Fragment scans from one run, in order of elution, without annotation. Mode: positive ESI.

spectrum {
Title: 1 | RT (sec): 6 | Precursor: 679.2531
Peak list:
(337.1041,46)
(338.1073,17)
(365.0502,4)
(365.1369,100)
(366.1382,22)
(622.0280,7)
}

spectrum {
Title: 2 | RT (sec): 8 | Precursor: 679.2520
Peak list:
(337.1049,47)
(338.1088,9)
(365.1373,100)
(366.1390,17)
(622.0276,4)
}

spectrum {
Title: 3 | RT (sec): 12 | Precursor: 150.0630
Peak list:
(77.0387,21)
(86.9923,100)
(100.0245,21)
(105.0031,100)
(105.0343,52)
(110.0087,24)
(118.0338,17)
(123.0132,59)
(128.0189,52)
(146.0299,32)
}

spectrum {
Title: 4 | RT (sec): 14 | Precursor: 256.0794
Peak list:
(119.0185,68)
(137.0703,66)
(140.0684,59)
(143.0190,70)
(145.0336,53)
(161.0290,100)
(173.0289,48)
(185.0301,48)
(197.0299,59)
(203.0402,58)
}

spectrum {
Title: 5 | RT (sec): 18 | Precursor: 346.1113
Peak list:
(143.0174,29)
(161.0294,44)
(173.0283,33)
(183.0506,62)
(185.0295,32)
(187.0451,32)
(192.0564,27)
(203.0448,54)
(245.0508,100)
(263.0619,73)
}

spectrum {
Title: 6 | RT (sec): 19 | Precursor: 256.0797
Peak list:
(84.0433,21)
(84.0803,29)
(119.0186,18)
(123.0559,15)
(125.0716,20)
(130.0857,17)
(161.0288,16)
(167.1177,28)
(195.1127,100)
(196.1166,16)
}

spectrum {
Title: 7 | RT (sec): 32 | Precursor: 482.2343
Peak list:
(173.1282,27)
(204.0867,52)
(251.1386,100)
(252.1419,18)
(254.1616,25)
(279.1350,41)
(281.1494,61)
(299.1594,61)
(317.1697,30)
(398.1903,36)
}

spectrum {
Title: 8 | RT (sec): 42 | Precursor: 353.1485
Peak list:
(131.0007,12)
(133.0177,18)
(151.0270,17)
(173.0507,14)
(189.0432,25)
(191.0592,63)
(207.0548,28)
(209.0696,74)
(219.0549,79)
(237.0648,100)
}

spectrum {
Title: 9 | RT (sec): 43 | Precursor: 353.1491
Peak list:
(133.0171,15)
(151.0270,17)
(173.0490,14)
(189.0434,31)
(191.0591,72)
(207.0544,35)
(209.0694,87)
(219.0542,100)
(237.0651,100)
(238.0698,12)
}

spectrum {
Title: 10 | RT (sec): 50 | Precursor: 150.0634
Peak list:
(77.0385,27)
(95.0489,37)
(105.0338,100)
(106.0373,7)
(109.0771,5)
}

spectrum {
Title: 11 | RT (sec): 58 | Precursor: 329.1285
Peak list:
(105.0328,29)
(149.0598,100)
(179.0597,6)
(187.0278,12)
(199.0655,6)
(205.0381,21)
(217.0756,12)
(223.0483,6)
}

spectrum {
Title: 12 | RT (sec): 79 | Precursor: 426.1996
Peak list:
(134.0707,11)
(180.0772,100)
(181.0792,10)
(214.1114,5)
(389.1710,8)
}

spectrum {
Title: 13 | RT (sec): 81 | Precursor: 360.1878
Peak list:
(81.0728,5)
(84.0797,7)
(102.0901,27)
(103.0958,6)
(105.0332,80)
(123.1190,13)
(149.0175,5)
(159.0327,6)
(163.0763,100)
(164.0778,13)
}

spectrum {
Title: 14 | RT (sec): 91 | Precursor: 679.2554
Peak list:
(291.0914,6)
(337.1060,60)
(338.1095,12)
(365.1367,100)
(366.1384,23)
(383.1311,4)
}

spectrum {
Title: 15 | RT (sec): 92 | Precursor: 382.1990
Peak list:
(108.0812,9)
(136.0760,20)
(139.0404,7)
(164.1071,29)
(192.1005,15)
(207.1502,100)
(208.1533,8)
(240.0878,10)
(339.1608,12)
(382.1982,15)
}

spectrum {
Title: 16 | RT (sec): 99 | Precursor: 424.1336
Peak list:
(123.0445,43)
(139.0390,100)
(140.0420,6)
(147.0439,15)
(165.0550,15)
(207.0656,21)
(223.0953,97)
(224.0985,18)
(225.1103,36)
(291.0865,22)
}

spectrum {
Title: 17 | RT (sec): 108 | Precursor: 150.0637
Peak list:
(77.0381,15)
(95.0496,28)
(105.0352,100)
(106.0360,4)
(106.0485,7)
}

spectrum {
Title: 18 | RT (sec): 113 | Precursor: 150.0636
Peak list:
(77.0389,21)
(95.0486,27)
(99.0060,5)
(105.0348,100)
(106.0377,9)
}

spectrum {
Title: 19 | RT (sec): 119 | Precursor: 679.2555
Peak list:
(337.1073,53)
(338.1101,12)
(365.1381,100)
(366.1404,20)
}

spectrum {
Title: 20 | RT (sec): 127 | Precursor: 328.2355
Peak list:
(105.0334,28)
(149.0599,100)
(177.1401,7)
(203.0608,9)
(217.0329,6)
(219.1513,6)
(221.0758,5)
(253.1528,5)
(265.1562,10)
(283.1671,18)
}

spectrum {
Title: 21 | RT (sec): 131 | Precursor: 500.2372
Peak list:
(116.0707,34)
(137.0604,65)
(185.0555,29)
(221.0696,16)
(240.0992,26)
(258.1092,25)
(268.0948,100)
(269.1003,13)
(286.1079,44)
(367.1619,13)
}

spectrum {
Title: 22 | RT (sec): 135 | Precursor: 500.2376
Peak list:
(116.0705,23)
(137.0589,18)
(185.0569,44)
(240.1003,30)
(258.1096,24)
(268.0961,100)
(269.0966,17)
(286.1051,49)
(339.1682,22)
(367.1629,17)
}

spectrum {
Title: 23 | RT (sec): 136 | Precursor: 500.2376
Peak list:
(72.0813,12)
(116.0711,30)
(185.0550,39)
(240.1012,28)
(258.1089,25)
(268.0941,100)
(269.0971,12)
(286.1056,42)
(339.1716,28)
(367.1654,21)
}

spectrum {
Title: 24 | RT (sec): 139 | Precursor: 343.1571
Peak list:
(105.0337,100)
(106.0378,16)
(125.0607,6)
(140.0478,7)
(153.0540,18)
(163.0756,85)
(164.0809,7)
(181.0496,43)
(185.0822,11)
(211.1447,5)
}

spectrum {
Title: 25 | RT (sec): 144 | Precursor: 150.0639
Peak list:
(77.0380,27)
(95.0501,33)
(96.0535,6)
(105.0353,100)
(106.0380,10)
(123.0809,5)
}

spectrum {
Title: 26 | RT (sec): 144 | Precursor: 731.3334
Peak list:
(126.0572,16)
(138.0560,51)
(168.0679,32)
(204.0881,68)
(217.1193,17)
(314.1731,100)
(315.1745,18)
(366.1431,30)
(415.2220,19)
(585.3299,32)
}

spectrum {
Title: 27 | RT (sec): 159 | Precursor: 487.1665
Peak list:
(209.0804,43)
(210.0830,6)
(216.1239,8)
(230.1413,4)
(301.0762,100)
(302.0789,15)
(454.2610,5)
}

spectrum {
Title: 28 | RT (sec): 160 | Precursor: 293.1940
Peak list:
(81.0707,11)
(84.0807,10)
(100.0220,33)
(102.0918,75)
(105.0015,17)
(123.1182,46)
(145.0506,63)
(146.0273,79)
(193.1405,11)
(202.1090,100)
}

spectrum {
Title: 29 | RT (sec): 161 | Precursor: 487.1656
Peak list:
(116.0720,10)
(209.0804,39)
(216.1261,24)
(265.1569,100)
(266.1623,18)
(293.1517,16)
(301.0755,85)
(302.0774,15)
(406.2338,17)
(454.2578,10)
}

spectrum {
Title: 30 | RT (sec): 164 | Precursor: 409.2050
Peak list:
(85.0300,9)
(164.1081,19)
(196.1343,10)
(212.1310,13)
(230.1413,31)
(323.1991,28)
(391.1971,73)
(392.1971,14)
(407.1946,16)
(409.2038,100)
}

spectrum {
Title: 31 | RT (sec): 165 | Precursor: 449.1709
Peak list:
(130.0655,18)
(146.0604,4)
(156.0823,7)
(183.0924,24)
(184.0770,85)
(185.0805,9)
(188.0719,10)
(229.0991,100)
(230.1025,15)
}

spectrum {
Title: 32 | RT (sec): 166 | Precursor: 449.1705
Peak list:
(130.0656,21)
(156.0821,8)
(159.0932,5)
(183.0928,28)
(184.0773,84)
(185.0809,12)
(188.0726,8)
(229.0991,100)
(230.1015,15)
(257.0955,5)
}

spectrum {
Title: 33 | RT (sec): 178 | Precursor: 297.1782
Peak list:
(102.0908,42)
(191.1563,55)
(202.1092,36)
(213.0443,38)
(231.0561,100)
(237.1615,43)
(249.0669,53)
(261.1627,31)
(279.1732,63)
(297.1825,59)
}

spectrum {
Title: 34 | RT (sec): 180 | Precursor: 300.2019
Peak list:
(99.0439,19)
(102.0918,89)
(123.1174,44)
(145.0504,41)
(159.0668,30)
(193.1401,19)
(202.1094,100)
(216.1236,28)
(231.0564,40)
(249.0663,42)
}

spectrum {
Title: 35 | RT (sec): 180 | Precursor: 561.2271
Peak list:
(213.0450,9)
(231.0557,43)
(249.0675,79)
(250.0707,6)
(337.1074,17)
(387.1365,100)
(388.1395,19)
(405.1469,5)
}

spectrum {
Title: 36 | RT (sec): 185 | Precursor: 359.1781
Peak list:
(105.0340,29)
(156.1030,13)
(163.0765,30)
(181.0553,11)
(199.0665,31)
(213.1264,13)
(215.0600,13)
(217.0769,94)
(233.0696,24)
(235.0864,100)
}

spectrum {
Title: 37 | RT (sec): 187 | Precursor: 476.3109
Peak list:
(89.0599,45)
(130.0664,18)
(133.0871,56)
(177.1146,19)
(183.0938,27)
(184.0772,85)
(216.1248,19)
(229.0994,100)
(230.1024,17)
(260.1159,19)
}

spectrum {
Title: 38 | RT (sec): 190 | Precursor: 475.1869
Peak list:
(130.0662,21)
(183.0939,22)
(184.0769,76)
(185.0800,15)
(213.1261,21)
(229.0996,100)
(230.1014,20)
(249.0744,11)
(260.1169,11)
(265.1042,16)
}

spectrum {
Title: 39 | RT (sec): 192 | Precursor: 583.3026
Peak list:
(116.0701,12)
(181.0508,15)
(197.1280,9)
(215.1403,10)
(220.0600,13)
(267.1595,100)
(268.1623,18)
(337.1068,62)
(338.1102,20)
(567.3032,25)
}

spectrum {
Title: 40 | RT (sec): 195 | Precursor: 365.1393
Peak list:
(70.0666,6)
(105.0335,7)
(137.0590,6)
(167.0711,100)
(168.0765,8)
(247.0864,8)
(258.0850,7)
(349.1703,6)
(349.2115,6)
(363.1457,7)
}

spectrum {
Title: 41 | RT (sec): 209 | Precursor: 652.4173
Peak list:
(87.0456,7)
(89.0599,22)
(133.0867,54)
(134.0894,5)
(177.1133,20)
(307.1541,10)
(337.1080,100)
(338.1132,20)
(635.3917,10)
(652.4175,7)
}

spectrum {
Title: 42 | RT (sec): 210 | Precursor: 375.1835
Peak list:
(97.1016,12)
(125.0970,39)
(137.0604,9)
(149.0614,8)
(167.0714,14)
(170.0609,11)
(171.1031,46)
(177.0922,27)
(189.1136,100)
(193.0875,12)
}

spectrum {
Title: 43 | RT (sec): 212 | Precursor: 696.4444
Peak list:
(87.0450,7)
(89.0604,44)
(133.0865,100)
(175.0981,7)
(177.1137,44)
(221.1397,10)
(511.2288,8)
(679.4185,22)
(680.4182,8)
(696.4448,17)
}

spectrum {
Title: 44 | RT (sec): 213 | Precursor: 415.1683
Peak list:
(189.0436,6)
(209.0496,7)
(227.0610,28)
(228.0660,4)
(245.0720,97)
(246.0748,9)
(263.0826,100)
(264.0851,10)
(281.0941,6)
(415.1677,7)
}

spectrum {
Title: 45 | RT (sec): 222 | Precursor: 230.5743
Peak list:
(77.0395,8)
(95.0498,11)
(105.0348,100)
(106.0379,10)
(149.0611,52)
(150.0641,8)
(160.9925,12)
(179.0038,25)
(197.0144,50)
(215.0249,65)
}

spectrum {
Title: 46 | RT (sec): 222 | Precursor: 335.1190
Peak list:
(105.0343,85)
(149.0611,19)
(163.0294,21)
(179.0033,22)
(197.0144,39)
(207.0562,15)
(215.0252,57)
(230.0730,100)
(267.0571,37)
(285.0678,51)
}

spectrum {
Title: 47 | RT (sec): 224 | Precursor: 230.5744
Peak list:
(95.0498,12)
(105.0347,100)
(106.0380,9)
(149.0610,49)
(150.0651,9)
(160.9931,15)
(179.0032,33)
(197.0144,55)
(215.0250,78)
(216.0283,9)
}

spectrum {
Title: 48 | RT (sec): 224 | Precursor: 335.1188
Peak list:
(105.0343,98)
(149.0609,21)
(163.0293,23)
(179.0036,25)
(181.0401,16)
(197.0146,41)
(215.0252,61)
(230.0728,100)
(267.0573,35)
(285.0681,53)
}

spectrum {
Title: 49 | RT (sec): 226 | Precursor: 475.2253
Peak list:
(130.0658,11)
(183.0934,18)
(184.0777,48)
(185.0804,8)
(188.0723,9)
(229.0998,100)
(230.1026,15)
(257.0947,5)
(279.1419,11)
(297.1537,10)
}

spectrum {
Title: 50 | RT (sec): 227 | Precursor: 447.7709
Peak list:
(89.0603,59)
(133.0875,100)
(177.1138,42)
(196.0893,27)
(199.0859,30)
(233.0795,82)
(234.0814,45)
(235.0877,50)
(277.1010,27)
(425.2270,19)
}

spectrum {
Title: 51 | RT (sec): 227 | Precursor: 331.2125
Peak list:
(105.0343,8)
(149.0615,28)
(150.0634,4)
(227.0859,2)
(227.1207,6)
(230.0750,2)
(240.0908,3)
(255.1160,18)
(329.1964,9)
(331.2129,100)
}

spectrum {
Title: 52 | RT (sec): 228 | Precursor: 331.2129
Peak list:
(105.0342,16)
(149.0610,39)
(150.0656,4)
(215.0249,2)
(227.1226,2)
(255.1158,7)
(329.1967,13)
(331.2132,100)
}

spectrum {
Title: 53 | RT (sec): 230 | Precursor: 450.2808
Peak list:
(73.0293,33)
(80.0567,19)
(89.0598,100)
(102.0688,21)
(133.0873,74)
(149.0622,18)
(177.1140,17)
(233.0797,31)
(257.0726,21)
(275.0829,34)
}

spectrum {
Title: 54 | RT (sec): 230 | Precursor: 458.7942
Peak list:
(87.0469,15)
(89.0599,73)
(102.0683,21)
(116.0718,22)
(124.0827,15)
(133.0871,100)
(177.1140,33)
(214.1089,22)
(233.0815,69)
(263.0837,15)
}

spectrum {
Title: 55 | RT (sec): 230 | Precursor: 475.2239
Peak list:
(130.0663,9)
(183.0929,18)
(184.0776,45)
(188.0726,11)
(229.0997,100)
(230.1048,14)
(233.0813,32)
(265.1437,11)
(472.2622,40)
(472.7637,20)
}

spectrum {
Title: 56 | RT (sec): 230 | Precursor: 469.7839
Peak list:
(89.0606,99)
(131.0861,57)
(133.0876,69)
(170.0634,40)
(177.1141,42)
(229.1573,35)
(261.1111,43)
(345.1805,36)
(467.2652,100)
(468.2717,35)
}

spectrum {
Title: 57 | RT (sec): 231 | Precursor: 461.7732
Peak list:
(89.0591,12)
(105.0338,19)
(123.0824,11)
(133.0877,22)
(149.0611,12)
(150.0603,35)
(215.0237,11)
(233.0815,100)
(234.0834,14)
(249.1467,15)
}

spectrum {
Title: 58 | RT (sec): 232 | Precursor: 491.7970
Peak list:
(87.0452,13)
(89.0601,74)
(124.0816,12)
(133.0873,100)
(144.0788,29)
(166.0917,17)
(177.1147,62)
(221.1426,13)
(233.0752,14)
(277.0994,14)
}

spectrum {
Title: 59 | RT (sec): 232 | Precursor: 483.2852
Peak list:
(87.0454,10)
(89.0604,64)
(93.0690,8)
(102.0680,14)
(124.0827,20)
(133.0869,100)
(144.0798,14)
(156.0791,10)
(177.1143,40)
(221.1414,9)
}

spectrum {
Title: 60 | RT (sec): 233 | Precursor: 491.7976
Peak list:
(89.0600,77)
(124.0812,18)
(133.0869,100)
(177.1146,30)
(241.1367,25)
(299.1428,22)
(303.1438,23)
(475.1753,60)
(476.1809,16)
(489.2641,22)
}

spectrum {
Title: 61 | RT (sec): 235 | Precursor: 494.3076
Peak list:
(73.0290,25)
(89.0605,91)
(102.0682,41)
(124.0814,43)
(133.0869,100)
(177.1129,34)
(241.1368,36)
(283.1558,18)
(475.1786,62)
(476.1823,24)
}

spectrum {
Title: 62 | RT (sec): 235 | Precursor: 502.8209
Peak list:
(89.0607,92)
(102.0677,22)
(124.0814,17)
(133.0870,100)
(144.0786,13)
(155.1010,14)
(177.1125,45)
(233.0823,13)
(277.1047,14)
(285.0681,16)
}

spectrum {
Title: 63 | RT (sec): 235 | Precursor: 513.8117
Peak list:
(89.0600,69)
(109.1024,19)
(133.0873,100)
(135.1172,19)
(144.0794,26)
(177.1131,39)
(193.1594,23)
(211.1734,18)
(233.0804,24)
(277.1023,19)
}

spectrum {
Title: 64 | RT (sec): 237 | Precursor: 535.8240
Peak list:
(89.0600,71)
(102.0690,13)
(133.0874,100)
(144.0783,37)
(155.1011,12)
(166.0921,23)
(177.1144,63)
(221.1413,14)
(240.1105,10)
(533.2938,16)
}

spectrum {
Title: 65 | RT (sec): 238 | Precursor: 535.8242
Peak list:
(80.0560,15)
(87.0443,21)
(89.0596,65)
(102.0689,20)
(133.0869,100)
(144.0781,18)
(177.1146,54)
(277.1039,15)
(325.1301,25)
(533.3001,15)
}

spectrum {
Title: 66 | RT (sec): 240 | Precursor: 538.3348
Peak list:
(80.0549,22)
(87.0452,20)
(89.0605,79)
(102.0689,31)
(133.0871,100)
(146.0956,16)
(147.1168,20)
(177.1140,33)
(193.1244,34)
(325.1292,26)
}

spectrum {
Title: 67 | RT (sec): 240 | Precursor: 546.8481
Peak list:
(89.0602,27)
(102.0680,6)
(124.0828,7)
(133.0872,47)
(144.0779,7)
(177.1143,20)
(233.0792,15)
(335.1877,8)
(337.1088,100)
(338.1119,17)
}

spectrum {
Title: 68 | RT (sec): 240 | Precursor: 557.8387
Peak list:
(87.0451,11)
(89.0604,49)
(102.0677,10)
(124.0825,13)
(133.0872,100)
(144.0791,27)
(166.0921,16)
(177.1140,51)
(221.1402,13)
(277.0998,10)
}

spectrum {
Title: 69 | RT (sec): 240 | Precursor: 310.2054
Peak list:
(81.0696,24)
(85.0292,100)
(105.0348,16)
(107.0872,20)
(108.0462,15)
(123.0817,15)
(144.1039,17)
(156.0793,33)
(261.1064,24)
(310.2060,17)
}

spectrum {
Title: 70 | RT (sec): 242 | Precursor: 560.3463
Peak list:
(80.0542,14)
(87.0460,10)
(89.0601,82)
(102.0682,40)
(124.0821,32)
(133.0870,100)
(146.0967,14)
(155.1012,13)
(177.1152,30)
(337.1109,22)
}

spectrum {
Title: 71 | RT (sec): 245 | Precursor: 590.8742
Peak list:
(89.0597,58)
(102.0683,24)
(133.0865,100)
(144.0799,19)
(155.0997,17)
(177.1137,42)
(202.1115,21)
(387.1650,23)
(485.1337,26)
(589.3242,28)
}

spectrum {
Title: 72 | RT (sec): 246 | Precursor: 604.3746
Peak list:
(73.0299,8)
(87.0450,20)
(89.0605,66)
(102.0683,27)
(124.0813,20)
(133.0866,100)
(146.0958,23)
(155.1012,12)
(177.1142,38)
(293.1756,6)
}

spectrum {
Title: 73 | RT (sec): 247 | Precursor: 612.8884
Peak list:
(89.0600,61)
(102.0688,16)
(124.0811,12)
(133.0877,100)
(144.0770,15)
(155.1013,10)
(177.1133,43)
(221.1413,16)
(357.2446,11)
(611.3263,20)
}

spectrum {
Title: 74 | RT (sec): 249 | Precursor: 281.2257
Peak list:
(152.1320,14)
(165.1405,6)
(235.2198,17)
(263.2152,100)
(264.2180,13)
(281.2263,63)
}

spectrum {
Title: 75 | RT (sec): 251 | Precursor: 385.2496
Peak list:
(70.0659,15)
(112.0878,23)
(116.0716,31)
(130.0983,15)
(147.1184,14)
(158.0941,27)
(175.1207,100)
(193.1248,17)
(308.1902,18)
(385.2500,94)
}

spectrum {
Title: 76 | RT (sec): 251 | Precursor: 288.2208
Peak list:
(85.0291,100)
(86.0332,4)
(144.1044,13)
(229.1466,12)
(288.2223,22)
}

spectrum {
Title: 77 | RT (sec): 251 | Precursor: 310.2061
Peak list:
(85.0293,100)
(93.0705,20)
(121.1026,19)
(144.1041,17)
(265.1919,14)
(290.2131,16)
(292.2320,79)
(293.2311,17)
(308.2313,18)
(310.2062,16)
}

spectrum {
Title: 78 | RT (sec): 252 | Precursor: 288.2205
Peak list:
(85.0291,100)
(86.0336,6)
(144.1037,16)
(229.1469,10)
(288.2210,18)
}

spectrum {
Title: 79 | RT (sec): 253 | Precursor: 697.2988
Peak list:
(85.0290,21)
(127.0405,53)
(145.0514,84)
(147.1184,44)
(163.0620,19)
(193.1251,100)
(211.1352,61)
(355.1787,37)
(357.2446,22)
(373.1897,35)
}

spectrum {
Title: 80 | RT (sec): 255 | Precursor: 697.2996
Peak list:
(85.0292,18)
(127.0405,41)
(145.0514,70)
(147.1175,35)
(193.1244,100)
(211.1352,55)
(229.1466,21)
(355.1805,32)
(357.2416,22)
(373.1906,25)
}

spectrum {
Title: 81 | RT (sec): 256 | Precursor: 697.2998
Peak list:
(85.0289,17)
(127.0399,35)
(145.0507,65)
(147.1172,43)
(165.1288,24)
(193.1243,100)
(211.1353,65)
(229.1469,18)
(355.1807,32)
(373.1903,28)
}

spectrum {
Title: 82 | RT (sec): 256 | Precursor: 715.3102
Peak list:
(127.0400,38)
(145.0509,80)
(147.1180,38)
(163.0617,18)
(165.1291,19)
(193.1243,100)
(211.1352,77)
(229.1459,29)
(355.1794,41)
(373.1902,33)
}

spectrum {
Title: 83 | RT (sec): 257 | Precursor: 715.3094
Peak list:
(127.0400,34)
(145.0507,70)
(147.1184,42)
(165.1287,19)
(193.1241,100)
(204.0884,30)
(211.1349,71)
(229.1465,24)
(355.1798,32)
(373.1895,27)
}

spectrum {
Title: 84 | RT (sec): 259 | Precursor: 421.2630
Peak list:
(121.0662,41)
(145.1024,63)
(147.0813,62)
(197.1340,56)
(199.1494,51)
(215.1459,41)
(225.1297,39)
(241.1602,40)
(349.2202,53)
(367.2314,100)
}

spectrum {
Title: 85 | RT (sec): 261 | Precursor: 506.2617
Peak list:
(210.0628,4)
(222.0604,25)
(233.0775,3)
(299.2024,4)
(470.2421,13)
(471.2433,4)
(488.2515,13)
(489.2545,4)
(503.2691,3)
(506.2613,100)
}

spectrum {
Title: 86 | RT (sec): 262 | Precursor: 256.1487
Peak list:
(79.0548,20)
(85.0289,83)
(91.0544,32)
(93.0705,19)
(105.0707,36)
(117.0708,27)
(131.0861,31)
(144.1039,59)
(145.1030,27)
(162.1138,100)
}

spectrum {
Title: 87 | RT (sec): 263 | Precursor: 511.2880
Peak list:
(85.0290,20)
(119.0864,8)
(130.0863,18)
(131.0877,8)
(144.1031,23)
(145.1027,8)
(187.1507,8)
(331.1949,17)
(509.2756,7)
(511.2896,100)
}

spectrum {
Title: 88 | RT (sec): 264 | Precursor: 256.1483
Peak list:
(79.0543,26)
(85.0290,100)
(91.0546,37)
(105.0701,39)
(107.0494,21)
(117.0701,23)
(131.0865,37)
(144.1030,57)
(145.1028,23)
(162.1139,83)
}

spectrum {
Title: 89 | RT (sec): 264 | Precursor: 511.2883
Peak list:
(85.0288,24)
(130.0871,23)
(144.1030,24)
(183.0665,11)
(187.1497,9)
(331.1942,15)
(508.3036,11)
(509.2668,11)
(509.3125,14)
(511.2883,100)
}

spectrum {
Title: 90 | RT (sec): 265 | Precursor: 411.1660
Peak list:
(107.0855,30)
(125.0973,16)
(131.0863,53)
(149.0983,59)
(231.1035,19)
(291.1219,49)
(351.1454,100)
(409.2248,32)
(409.2610,24)
(411.1691,73)
}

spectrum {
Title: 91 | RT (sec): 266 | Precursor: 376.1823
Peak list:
(147.1191,17)
(149.0285,28)
(149.0601,13)
(165.1278,13)
(166.0550,24)
(193.1224,17)
(248.1668,14)
(294.1729,100)
(295.1786,17)
(312.1843,34)
}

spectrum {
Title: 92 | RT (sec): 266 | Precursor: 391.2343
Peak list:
(83.0861,56)
(111.0810,60)
(125.0962,100)
(157.0882,57)
(175.0983,53)
(189.1135,68)
(217.1445,62)
(227.1287,81)
(245.1411,84)
(373.2278,74)
}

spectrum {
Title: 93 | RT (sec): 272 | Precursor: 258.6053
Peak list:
(95.0496,6)
(105.0342,100)
(106.0374,9)
(160.9925,14)
(163.0762,32)
(179.0030,28)
(197.0136,47)
(211.0289,6)
(215.0244,71)
(216.0281,5)
}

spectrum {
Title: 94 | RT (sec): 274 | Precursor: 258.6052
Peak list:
(95.0496,6)
(105.0341,100)
(106.0374,10)
(160.9924,10)
(163.0765,31)
(164.0796,5)
(179.0030,25)
(197.0135,46)
(215.0242,59)
(216.0270,5)
}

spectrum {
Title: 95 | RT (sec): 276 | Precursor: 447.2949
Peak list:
(105.0336,1)
(163.0776,4)
(215.0252,1)
(227.1289,1)
(302.1887,16)
(303.1915,4)
(330.1849,3)
(348.1946,1)
(445.2513,2)
(447.2962,100)
}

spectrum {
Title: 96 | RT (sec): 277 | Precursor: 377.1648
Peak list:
(105.0339,23)
(179.0032,25)
(197.0135,43)
(197.0845,22)
(206.0900,12)
(209.0696,12)
(215.0241,64)
(258.1036,100)
(295.0879,53)
(313.0981,28)
}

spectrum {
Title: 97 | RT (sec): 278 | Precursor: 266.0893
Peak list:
(105.0346,60)
(148.9900,12)
(150.9845,100)
(151.9870,16)
(168.9961,48)
(194.9756,16)
(209.0262,38)
(212.9848,43)
(219.1756,12)
(253.0178,32)
}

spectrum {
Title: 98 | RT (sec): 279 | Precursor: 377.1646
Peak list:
(105.0338,35)
(163.0760,26)
(179.0026,27)
(197.0137,47)
(197.0849,25)
(206.0900,15)
(215.0241,72)
(258.1033,100)
(295.0870,53)
(313.0978,30)
}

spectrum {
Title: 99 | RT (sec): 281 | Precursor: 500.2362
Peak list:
(259.0953,15)
(261.1111,100)
(262.1142,15)
}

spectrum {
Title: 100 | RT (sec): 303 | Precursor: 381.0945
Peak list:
(79.0551,23)
(81.0687,25)
(85.0281,100)
(93.0686,27)
(95.0866,23)
(135.1164,22)
(144.1014,48)
(163.1478,34)
(233.0786,92)
(381.0927,40)
}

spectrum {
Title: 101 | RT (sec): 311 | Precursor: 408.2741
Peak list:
(85.0280,100)
(91.0530,10)
(95.0851,10)
(144.1009,36)
(145.0487,34)
(145.1017,10)
(159.0450,12)
(204.1205,13)
(406.2274,9)
(408.2741,75)
}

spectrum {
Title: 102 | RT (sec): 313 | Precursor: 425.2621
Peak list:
(70.0647,15)
(72.0808,12)
(116.0704,63)
(147.1156,11)
(193.1212,15)
(199.1463,8)
(213.1659,11)
(355.2626,100)
(356.2667,30)
(373.2745,8)
}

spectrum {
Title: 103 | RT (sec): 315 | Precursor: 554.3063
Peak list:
(86.0963,94)
(88.0390,48)
(116.0703,100)
(229.1547,35)
(326.1589,96)
(395.2921,50)
(488.2330,25)
(516.3121,43)
(517.3114,26)
(534.3203,34)
}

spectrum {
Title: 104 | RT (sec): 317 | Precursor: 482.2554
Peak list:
(85.0278,31)
(107.0850,8)
(117.0687,8)
(131.0849,12)
(144.1010,18)
(145.1018,9)
(187.1483,15)
(274.1086,13)
(392.2783,15)
(482.2546,100)
}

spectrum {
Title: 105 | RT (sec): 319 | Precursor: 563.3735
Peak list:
(125.0945,1)
(201.1237,1)
(227.1253,4)
(245.1375,2)
(261.1110,4)
(323.1826,2)
(337.1066,1)
(397.2175,1)
(561.3367,6)
(563.3734,100)
}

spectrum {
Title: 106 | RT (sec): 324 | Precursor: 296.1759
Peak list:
(81.0695,36)
(85.0275,100)
(91.0527,58)
(93.0686,40)
(105.0686,51)
(117.0686,33)
(119.0842,49)
(131.0850,42)
(144.1006,61)
(162.1117,40)
}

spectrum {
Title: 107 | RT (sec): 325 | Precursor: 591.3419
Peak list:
(85.0276,10)
(130.0848,16)
(144.1013,17)
(204.1244,7)
(227.1264,10)
(245.1373,11)
(588.2452,7)
(589.2535,7)
(589.3416,9)
(591.3434,100)
}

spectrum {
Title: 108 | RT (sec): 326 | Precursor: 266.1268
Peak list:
(114.0069,31)
(128.9837,23)
(144.9800,28)
(146.9958,25)
(162.9899,31)
(167.0586,22)
(201.0441,43)
(208.9945,23)
(219.0530,100)
(237.0632,64)
}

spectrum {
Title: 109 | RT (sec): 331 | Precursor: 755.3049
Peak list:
(253.1568,12)
(313.1767,7)
(515.2243,6)
(575.2428,8)
(635.2617,20)
(636.2651,6)
(695.2837,45)
(696.2877,18)
(697.2897,4)
(755.3040,100)
}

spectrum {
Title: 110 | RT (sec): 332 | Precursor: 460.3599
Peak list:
(85.0276,45)
(95.0837,4)
(109.0983,5)
(133.0999,4)
(144.1006,12)
(145.0482,23)
(233.0785,3)
(251.1382,7)
(457.2608,4)
(460.3602,100)
}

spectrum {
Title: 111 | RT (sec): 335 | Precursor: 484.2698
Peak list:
(85.0278,29)
(105.0685,10)
(119.0845,13)
(130.0853,10)
(133.0995,9)
(144.1005,18)
(189.1620,20)
(274.1092,14)
(394.2926,17)
(484.2696,100)
}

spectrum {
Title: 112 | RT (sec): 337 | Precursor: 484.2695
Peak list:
(85.0273,38)
(105.0680,14)
(119.0839,16)
(133.0991,16)
(144.1007,18)
(147.1155,9)
(189.1617,22)
(274.1091,11)
(394.2934,19)
(484.2710,100)
}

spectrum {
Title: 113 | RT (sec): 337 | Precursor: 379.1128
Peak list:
(91.0513,4)
(119.0841,5)
(120.0795,21)
(121.0631,4)
(147.1156,6)
(149.0591,8)
(151.1087,4)
(165.1291,3)
(377.2224,5)
(379.1138,100)
}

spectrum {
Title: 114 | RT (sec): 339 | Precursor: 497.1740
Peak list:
(157.0822,2)
(233.0766,10)
(261.1076,16)
(262.1090,2)
(305.0986,2)
(375.1458,1)
(381.0911,9)
(382.0915,2)
(495.2816,2)
(497.1740,100)
}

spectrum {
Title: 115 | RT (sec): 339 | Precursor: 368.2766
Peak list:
(81.0688,6)
(85.0274,100)
(95.0847,8)
(109.0994,5)
(123.1148,5)
(133.0990,6)
(144.1006,19)
(163.1455,5)
(189.1618,11)
(368.2764,53)
}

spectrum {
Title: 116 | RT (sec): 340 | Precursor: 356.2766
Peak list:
(83.0839,7)
(85.0276,100)
(97.0999,15)
(105.0326,14)
(121.0278,8)
(144.1003,19)
(149.0574,18)
(191.0673,12)
(297.2029,27)
(356.2766,74)
}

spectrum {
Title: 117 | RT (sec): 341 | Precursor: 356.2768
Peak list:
(83.0847,16)
(85.0275,100)
(97.0993,34)
(105.0317,21)
(144.0999,25)
(147.0428,20)
(149.0582,37)
(191.0681,39)
(297.2024,33)
(356.2775,93)
}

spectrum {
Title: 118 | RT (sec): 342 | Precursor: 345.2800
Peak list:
(85.0274,100)
(86.0310,5)
(144.1002,15)
(183.1731,7)
(285.2041,16)
(345.2798,10)
}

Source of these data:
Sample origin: Homo sapiens
MS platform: maXis
Preparation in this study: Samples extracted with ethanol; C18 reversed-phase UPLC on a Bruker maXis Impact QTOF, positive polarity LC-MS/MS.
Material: feces
Method: C18 RP-UPLC maXis Impact positive mode
Clinical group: healthy late preterm infant
Keywords: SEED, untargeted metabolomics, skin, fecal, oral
